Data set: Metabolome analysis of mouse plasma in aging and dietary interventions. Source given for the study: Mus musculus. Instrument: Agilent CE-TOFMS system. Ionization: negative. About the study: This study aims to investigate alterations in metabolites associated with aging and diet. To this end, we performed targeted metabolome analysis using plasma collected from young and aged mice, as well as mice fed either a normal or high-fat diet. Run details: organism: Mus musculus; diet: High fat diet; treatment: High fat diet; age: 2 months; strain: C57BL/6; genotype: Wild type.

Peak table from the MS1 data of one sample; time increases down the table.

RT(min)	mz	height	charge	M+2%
19.81	118.324	2.0e3	-	-
19.82	62.032	2.4e3	-	-
19.83	92.313	3.4e3	-	-
19.83	120.894	2.5e3	-	-
19.83	61.445	1.9e3	-	-
19.83	61.582	1.6e3	-	-
19.83	61.957	1.4e3	-	-
19.85	121.252	2.0e3	-	-
19.85	118.654	1.7e3	-	-
19.86	92.448	2.3e3	-	-
19.86	118.154	2.0e3	-	-
19.86	121.496	1.8e3	-	-
19.87	60.166	6.9e3	-	-
19.87	120.766	2.9e3	-	-
19.87	121.521	1.7e3	-	-
19.87	61.792	1.4e3	-	-
19.88	60.736	3.0e3	-	-
19.88	123.989	1.8e3	-	-
19.88	121.894	1.4e3	-	-
19.89	117.957	1.7e3	-	-
19.89	61.659	1.6e3	-	-
19.89	682.030	1.5e3	-	-
19.90	118.413	2.0e3	-	-
19.91	60.292	5.4e3	-	-
19.91	92.374	2.9e3	-	-
19.91	118.009	1.8e3	-	-
19.91	61.554	1.7e3	-	-
19.92	60.116	8.8e3	-	-
19.92	194.984	2.8e3	-	-
19.92	121.419	1.8e3	-	-
19.94	60.908	2.5e3	-	-
19.95	60.455	4.1e3	-	-
19.96	58.767	4.0e3	-	-
19.96	106.021	1.8e3	-	-
19.96	89.024	1.6e3	-	-
19.97	60.645	3.4e3	-	-
19.97	150.043	1.5e3	-	-
19.98	60.310	5.0e3	-	-
19.98	61.408	1.9e3	-	-
19.98	118.590	1.8e3	-	-
19.99	60.845	2.7e3	-	-
20.00	60.225	5.9e3	-	-
20.00	120.715	3.0e3	-	-
20.00	61.563	1.6e3	-	-
20.02	92.313	3.2e3	-	-
20.02	60.963	2.4e3	-	-
20.05	120.779	2.7e3	-	-
20.05	144.990	2.5e3	-	-
20.05	61.349	2.0e3	-	-
20.06	58.516	2.7e3	-	-
20.06	121.182	2.4e3	-	-
20.06	152.059	1.6e3	-	-
20.08	61.710	1.5e3	-	-
20.09	92.162	6.1e3	-	-
20.09	60.595	3.5e3	-	-
20.09	60.799	2.8e3	-	-
20.09	294.982	2.1e3	-	-
20.09	121.573	1.7e3	-	-
20.10	58.571	3.3e3	-	-
20.10	89.024	1.4e3	-	-
20.11	61.842	1.4e3	-	-
20.14	118.343	2.1e3	-	-
20.14	118.059	1.8e3	-	-
20.14	118.958	1.8e3	-	-
20.14	118.983	1.6e3	-	-
20.14	61.806	1.4e3	-	-
20.15	58.937	4.6e3	-	-
20.15	92.291	3.4e3	-	-
20.16	60.337	5.0e3	-	-
20.16	58.705	4.1e3	-	-
20.16	194.989	2.8e3	-	-
20.17	58.678	3.9e3	-	-
20.17	118.015	1.7e3	-	-
20.18	61.797	1.4e3	-	-
20.19	94.991	1.8e3	-	-
20.21	119.936	6.8e3	-	-
20.21	120.344	4.9e3	-	-
20.21	61.094	3.3e3	-	-
20.21	144.995	2.3e3	-	-
20.22	59.778	1.1e4	-	-
20.22	137.047	2.0e3	-	-
20.22	61.710	1.4e3	-	-
20.24	120.651	3.2e3	-	-
20.24	118.970	1.7e3	-	-
20.24	61.673	1.6e3	-	-
20.25	119.981	6.1e3	-	-
20.25	92.190	4.9e3	-	-
20.25	60.799	2.7e3	-	-
20.26	59.941	7.3e3	-	-
20.28	118.451	1.9e3	-	-
20.32	60.718	3.3e3	-	-
20.32	92.615	1.5e3	-	-
20.34	60.636	3.4e3	-	-
20.34	121.419	2.0e3	-	-
20.35	59.842	8.9e3	-	-
20.35	60.813	2.8e3	-	-
20.36	119.822	9.3e3	-	-
20.36	194.989	2.5e3	-	-
20.36	58.517	2.5e3	-	-
20.36	144.991	2.4e3	-	-
